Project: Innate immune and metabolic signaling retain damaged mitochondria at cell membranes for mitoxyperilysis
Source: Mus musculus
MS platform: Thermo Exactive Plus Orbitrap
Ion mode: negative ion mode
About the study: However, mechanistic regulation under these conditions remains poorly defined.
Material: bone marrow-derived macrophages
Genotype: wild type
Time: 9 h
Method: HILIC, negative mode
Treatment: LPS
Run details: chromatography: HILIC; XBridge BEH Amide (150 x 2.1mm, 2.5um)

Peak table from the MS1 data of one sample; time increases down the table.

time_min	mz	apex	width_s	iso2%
9.67	533.2878	1.9e5	17	-
9.67	315.0574	1.8e5	12	-
9.67	805.4909	1.6e5	19	-
9.67	245.0929	1.3e5	14	-
9.67	779.4755	1.3e5	19	-
9.67	821.5217	1.2e5	19	-
9.67	277.1190	1.0e5	12	-
9.67	326.7595	9.3e4	24	-
9.67	317.0546	9.0e4	7	-
9.67	523.3040	7.3e4	17	-
9.67	162.8391	7.1e4	21	-
9.67	324.7624	6.0e4	24	-
9.67	285.1259	4.7e4	48	-
9.67	288.0724	4.3e4	45	-
9.71	339.1148	5.2e5	12	-
9.71	511.3038	4.7e5	12	-
9.71	173.0818	1.9e5	55	-
9.71	85.0216	1.8e5	21	-
9.71	453.1765	5.6e4	17	-
9.71	125.9290	5.5e4	12	-
9.71	184.0979	5.1e4	17	-
9.71	86.0244	4.6e4	14	-
9.74	188.0928	1.1e6	12	-
9.74	245.0963	3.6e5	10	-
9.74	567.2476	2.7e5	12	26
9.74	809.5224	2.3e5	21	-
9.74	71.0498	1.8e5	14	-
9.74	71.0134	1.5e5	14	-
9.74	208.0018	1.3e5	17	-
9.74	127.0055	1.2e5	12	-
9.74	85.0501	1.2e5	19	-
9.74	113.0244	1.1e5	21	-
9.74	398.2661	7.9e4	12	-
9.74	773.5374	6.0e4	40	-
9.74	127.9983	4.7e4	9	-
9.79	87.0085	8.3e5	31	-
9.79	83.9912	6.7e5	12	-
9.79	373.0994	3.8e5	12	27
9.79	758.5021	3.2e5	41	-
9.79	129.0040	2.0e5	19	-
